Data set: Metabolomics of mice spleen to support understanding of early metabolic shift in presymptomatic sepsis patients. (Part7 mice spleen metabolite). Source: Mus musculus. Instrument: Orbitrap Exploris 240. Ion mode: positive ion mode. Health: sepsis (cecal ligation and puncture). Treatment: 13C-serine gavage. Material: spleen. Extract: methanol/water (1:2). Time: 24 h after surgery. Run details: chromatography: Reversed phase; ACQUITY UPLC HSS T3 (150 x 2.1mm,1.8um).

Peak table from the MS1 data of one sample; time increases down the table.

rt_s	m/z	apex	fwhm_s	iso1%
7	118.086	1.0e6	15	-
9	117.959	1.1e6	4	-
13	132.958	2.1e6	13	2
13	117.959	1.9e6	10	-
13	150.969	1.1e6	13	-
13	79.956	5.5e5	21	-
14	89.964	4.3e5	12	-
14	191.972	3.7e5	50	-
14	104.963	3.1e5	19	-
17	159.013	8.0e5	32	3
22	431.819	4.7e5	38	-
27	118.086	8.4e5	7	-
29	89.964	5.4e5	11	-
32	132.958	5.6e5	24	-
35	89.964	5.8e5	4	-
36	117.959	1.6e6	17	-
41	118.086	8.6e5	8	-
46	135.969	4.0e5	47	-
47	89.964	7.3e5	15	-
47	264.873	3.1e5	48	-
47	117.959	1.6e6	13	-
53	117.959	1.7e6	7	-
53	118.086	7.9e5	10	-
55	204.220	1.8e6	3	9
55	307.143	1.6e6	3	11
55	265.145	1.5e6	3	10
55	112.112	1.4e6	3	8
55	293.119	1.4e6	3	12
55	449.078	1.4e6	3	16
55	256.134	8.2e5	3	-
55	302.140	7.4e5	3	-
55	259.143	5.4e5	3	-
55	217.239	3.2e5	3	-
55	85.089	3.1e5	3	-
55	73.969	4.5e5	7	-
57	72.081	3.0e6	2	5
57	112.112	7.9e5	4	-
57	75.092	9.4e5	4	4
57	208.087	9.0e5	4	8
57	246.090	6.2e5	3	10
57	147.163	5.8e5	5	9
58	160.181	5.2e5	4	-
60	89.964	4.6e5	3	-
61	84.960	2.7e6	3	-
61	119.019	2.5e6	3	2
61	101.008	1.7e6	3	13
61	86.993	1.5e6	3	12
61	132.998	9.7e5	3	13
61	218.984	8.8e5	3	-
61	216.951	8.4e5	3	13
61	105.003	8.2e5	3	13
61	130.965	6.8e5	3	-
61	114.988	4.8e5	3	14
61	232.999	4.7e5	3	25
61	234.961	4.6e5	3	-
61	102.970	3.6e5	3	-
61	148.976	3.5e5	4	-
61	275.208	3.4e5	3	9
61	537.661	3.4e5	3	44
61	232.923	3.4e5	3	17
61	147.014	3.3e5	3	12
61	89.107	1.8e6	3	-
61	73.969	3.0e5	5	-
63	284.172	5.7e5	3	-
63	627.200	4.4e5	3	-
63	133.097	3.8e5	2	-
63	116.071	3.4e5	3	-
64	112.087	7.4e5	3	-
65	298.187	3.0e6	3	14
65	185.069	2.6e6	3	-
65	258.899	2.1e6	2	-
65	191.077	1.6e6	3	-
65	276.871	7.7e5	2	-
65	142.948	3.9e5	3	-
65	174.896	2.3e6	3	-
65	180.904	1.9e6	2	-
65	214.850	1.2e6	3	-
65	158.922	7.5e5	3	-
65	120.966	6.1e5	3	-
65	272.101	4.4e5	3	-
65	242.090	4.3e5	3	-
65	176.894	3.6e5	3	-
65	336.949	3.3e5	3	-
66	84.081	1.5e6	4	5
66	179.982	1.1e6	3	-
66	298.993	1.0e6	3	8
66	234.145	1.0e6	5	11
66	164.008	7.4e5	3	-
66	129.102	5.6e5	5	-
66	283.019	4.8e5	4	-
67	76.039	2.5e6	3	-
67	88.039	1.6e6	4	-
67	261.156	1.5e6	3	-
67	204.134	1.0e6	3	-
67	243.026	8.4e5	3	-
67	109.028	4.4e5	3	-
67	261.037	4.1e5	6	-
67	230.161	3.7e5	2	-
67	98.984	3.3e5	6	-
67	161.128	1.3e6	3	-
67	198.097	1.3e6	3	-
67	163.978	1.1e6	3	-
67	148.004	1.0e6	3	-
67	170.092	9.0e5	4	-
68	86.096	1.9e6	3	-
68	116.034	1.6e6	3	-
68	108.011	1.1e6	3	-
68	74.024	8.2e5	3	-
68	196.968	5.3e5	3	-
68	95.060	4.6e5	3	-
68	135.048	4.6e5	3	-
68	157.074	4.6e5	3	-
68	127.021	3.2e5	3	-
69	262.140	2.7e6	3	8
69	222.029	2.4e6	4	5
69	193.082	9.7e5	3	-
69	125.000	8.1e5	3	-
69	206.055	7.7e5	4	-
69	445.206	3.1e5	3	-
69	220.093	2.2e6	3	9
69	216.063	2.0e6	3	-
69	358.210	5.4e5	2	-
69	198.053	5.4e5	3	-
69	401.216	5.1e5	3	-
69	283.998	3.5e5	3	-
70	248.160	3.1e6	5	11
70	272.089	5.7e5	3	-
70	203.066	4.8e5	3	-
70	327.040	4.2e5	2	-
70	189.980	4.2e5	3	-
71	262.151	2.1e6	3	-
71	163.071	1.1e6	3	-
71	101.071	5.1e5	3	-
71	326.108	4.5e5	3	-
71	258.144	4.0e5	5	-
71	170.058	3.8e5	2	-
71	257.125	2.6e6	3	-
71	250.122	2.2e6	3	-
71	203.223	1.4e6	5	17
71	289.162	6.1e5	3	-
71	248.088	5.1e5	5	-
71	209.103	4.7e5	3	-
72	102.055	2.8e6	4	4
72	120.102	2.4e6	3	-
72	221.077	1.6e6	4	12
72	358.185	1.5e6	3	-
72	159.076	5.7e5	3	-
73	296.066	3.2e6	3	9
73	515.213	2.3e6	3	23
73	116.071	2.3e6	3	4
73	158.092	2.2e6	4	6
73	84.044	2.0e6	4	6
73	176.116	1.7e6	3	-
73	280.092	1.4e6	3	-
73	247.058	9.7e5	3	-
73	157.108	8.2e5	3	-
73	204.098	6.9e5	4	-
73	173.056	3.3e5	5	-
73	76.076	3.0e5	3	-
73	157.170	2.4e6	3	-
73	191.066	1.2e6	3	-
73	198.124	9.7e5	3	-
73	124.087	9.6e5	3	-
73	283.110	9.0e5	2	-
73	284.135	8.8e5	3	-
73	247.985	6.9e5	3	-
73	533.258	5.2e5	3	-
73	125.001	4.7e5	3	-
73	271.104	3.8e5	3	-
74	84.044	1.9e6	3	6
74	104.071	1.4e6	4	-
74	198.097	9.9e5	5	-
74	332.193	9.2e5	3	12
74	270.120	5.7e5	3	-
74	349.033	3.9e5	3	-
74	207.098	2.3e6	3	-
74	234.108	1.9e6	3	11
74	160.097	6.1e5	2	-
75	144.102	1.5e6	3	-
75	290.146	7.8e5	2	-
75	84.081	3.3e5	3	-
76	161.128	2.6e6	3	7
76	249.072	1.5e6	3	11
76	122.027	8.2e5	3	-
76	180.087	7.4e5	6	-
76	285.119	6.1e5	5	-
76	289.162	1.7e6	3	11
76	207.207	7.9e5	3	-
76	89.964	5.6e5	12	-
76	244.093	4.9e5	3	-
76	145.050	3.9e5	4	-
76	243.183	3.6e5	3	-
77	235.165	1.7e6	3	-
77	205.082	1.2e6	3	13
77	203.053	9.0e5	3	-
77	303.178	8.3e5	3	-
77	219.027	5.3e5	3	-
77	85.028	3.4e5	6	-
78	217.082	7.7e5	3	-
78	176.103	4.2e5	3	-
78	363.235	1.4e6	2	-
78	244.165	5.1e5	3	-
78	189.087	4.6e5	4	-
78	166.053	4.4e5	3	-
78	233.063	3.5e5	5	-
78	241.129	3.3e5	3	-
79	118.061	7.6e5	3	-
79	247.153	4.6e5	3	-
79	318.202	4.2e5	3	-
79	173.042	3.6e5	3	-
79	112.999	3.5e5	4	-
80	198.089	1.5e6	3	6
80	262.103	1.1e6	5	9
80	204.098	1.1e6	3	7
80	186.087	8.6e5	3	-
80	187.071	7.6e5	3	9
80	73.969	3.6e5	23	-
80	187.037	2.9e6	3	-
80	204.087	2.2e6	3	10
80	201.087	1.9e6	3	8
80	184.073	1.7e6	5	6
80	235.092	1.2e6	3	11
80	222.097	1.2e6	3	11
80	159.076	1.1e6	3	7
80	186.076	9.0e5	3	11
80	240.095	8.2e5	3	-
80	244.079	8.1e5	3	-
80	256.069	7.8e5	3	-
80	260.053	7.7e5	3	14
80	138.055	4.2e5	3	-
80	199.069	3.6e5	3	-
80	126.055	3.5e5	3	-
80	200.103	3.3e5	3	-
80	168.066	3.2e5	3	-
81	370.074	9.1e5	3	-
81	86.060	5.6e5	2	-
81	89.964	5.2e5	11	-
81	319.197	5.0e5	3	-
81	264.119	4.3e5	3	-
82	104.071	2.6e6	3	-
82	87.044	1.4e6	3	-
82	290.146	1.7e6	3	-
82	117.959	1.4e6	6	-
83	191.103	1.6e6	3	-
83	172.166	9.2e5	3	-
83	69.137	9.2e5	3	-
83	173.092	5.8e5	3	-
83	111.148	5.2e5	3	-
83	88.076	3.3e5	9	-
84	275.135	3.3e6	3	11
84	202.078	2.0e6	4	-
84	102.091	1.8e6	3	5
84	332.274	1.2e6	3	-
84	85.028	1.1e6	3	-
84	163.110	9.2e5	3	-
84	257.124	6.7e5	3	-
84	203.086	4.9e5	4	-
84	120.065	4.3e5	4	-
84	188.176	1.8e6	3	-
84	245.077	1.5e6	3	12
84	263.087	1.4e6	3	-
84	69.045	9.4e5	5	-
84	217.082	3.1e5	5	-
85	280.096	4.2e5	3	-
86	289.187	3.2e6	3	-
86	177.087	1.9e6	3	-
86	117.959	1.4e6	5	-
86	247.042	6.3e5	3	-
86	237.054	5.1e5	3	-
86	390.210	4.9e5	2	-
86	503.294	4.5e5	3	57
86	74.060	3.5e5	3	-
87	70.065	2.1e6	3	-
87	391.182	1.2e6	3	14
87	347.192	4.9e5	3	-
87	230.113	4.6e5	4	-
87	205.082	2.2e6	3	8
87	278.128	1.8e6	3	8
87	221.113	1.4e6	3	-
87	222.097	8.3e5	5	-
87	203.103	3.4e5	2	-
88	337.161	1.4e6	3	16
88	445.138	9.1e5	2	-
88	162.076	6.6e5	3	-
88	117.068	4.7e5	3	-
88	183.074	4.3e5	3	-
88	444.130	4.1e5	2	-
88	276.155	4.0e5	3	-
88	330.075	3.8e5	2	-
88	400.116	1.0e6	3	-
88	215.995	8.4e5	3	-
88	276.119	5.8e5	3	-
88	262.103	4.7e5	3	-
88	285.053	3.4e5	3	-
88	399.108	3.2e5	3	-
88	231.134	3.0e5	3	-
89	120.066	2.0e6	2	6
89	137.071	9.8e5	3	-
89	187.071	4.6e5	5	-
90	204.087	1.1e6	6	12
90	244.079	5.6e5	6	11
91	117.959	1.5e6	6	2
91	118.086	1.4e6	7	-
91	186.076	6.7e5	6	10
91	138.055	6.7e5	3	-
91	117.075	6.6e5	4	-
91	176.128	4.5e5	3	-
91	247.042	3.1e5	5	-
92	224.113	1.7e6	3	7
92	206.102	4.6e5	3	-
93	489.114	3.4e6	2	17
93	90.055	3.3e6	3	4
93	102.055	2.2e6	3	5
93	263.146	1.7e6	2	-
93	187.071	1.6e6	2	-
93	205.082	1.3e6	2	-
93	144.102	1.1e6	2	-
93	133.074	8.9e5	3	-
93	375.224	8.6e5	2	-
93	262.103	7.3e5	2	-
93	194.048	6.7e5	3	-
93	129.102	6.7e5	2	-
93	201.632	6.4e5	3	22
93	252.163	6.2e5	2	-
93	162.956	6.0e5	3	-
93	130.086	5.8e5	3	-
93	130.050	5.8e5	3	-
93	278.128	5.8e5	3	-
93	235.092	5.7e5	2	-
93	221.113	4.8e5	2	-
93	172.108	4.4e5	2	-
93	134.027	4.3e5	2	-
93	190.132	4.1e5	2	-
93	374.276	4.0e5	2	-
93	248.160	3.8e5	2	-
93	303.177	3.7e5	3	-
93	251.607	3.0e5	2	-
93	231.097	3.4e6	3	-
93	244.165	3.2e6	2	12
93	200.103	2.0e6	3	11
93	276.192	1.9e6	2	-
93	227.114	1.6e6	3	-
93	272.172	1.1e6	3	-
93	258.109	9.6e5	3	10
93	250.086	7.5e5	3	-
93	173.092	6.6e5	3	-
93	377.203	5.8e5	3	-
93	259.092	5.1e5	2	-
93	74.060	4.7e5	3	-
93	248.124	3.9e5	3	-
93	374.113	3.5e5	2	-
93	333.188	3.4e5	3	-
93	179.048	3.4e5	4	-
93	88.039	3.1e5	3	-
93	228.170	3.0e5	2	-
93	245.077	3.0e5	2	-
94	244.129	1.5e6	3	12
95	210.061	2.6e6	4	8
95	237.135	9.4e5	3	-
95	156.077	8.1e5	3	-
95	260.197	7.6e5	3	16
95	193.064	6.4e5	4	10
95	215.016	5.0e5	5	7
97	186.106	1.5e6	3	9
97	232.092	6.8e5	3	-
97	283.169	5.6e5	3	23
97	277.103	2.9e6	3	11
97	259.092	2.1e6	3	11
97	222.112	8.9e5	14	-
97	223.075	4.0e5	3	-
98	84.044	1.0e6	4	6
99	257.124	2.8e6	4	11
99	217.118	2.1e6	4	11
99	118.086	1.2e6	11	-
100	288.228	2.1e6	4	16
100	217.068	6.6e5	4	8
100	535.236	5.3e5	3	21
100	163.060	4.2e5	4	-
102	275.171	6.0e5	4	9
102	260.172	7.9e5	4	11
102	89.964	5.9e5	8	-
102	194.048	3.3e5	4	-
103	74.096	1.8e6	2	4
103	80.049	5.3e5	13	-
104	248.160	3.0e6	3	12
104	74.096	1.8e6	3	4
104	69.045	4.2e5	13	6
105	117.959	1.6e6	19	3
105	302.067	8.6e5	3	-
105	204.147	8.6e5	3	-
105	201.645	3.3e5	3	22
107	147.076	2.2e6	3	5
107	90.055	1.2e6	3	4
107	133.061	4.0e5	3	-
107	215.103	3.4e5	3	-
108	72.081	2.6e6	3	-
108	173.092	9.5e5	3	8
108	250.809	5.1e5	3	37
108	414.143	4.5e5	3	19
109	399.144	6.3e5	3	21
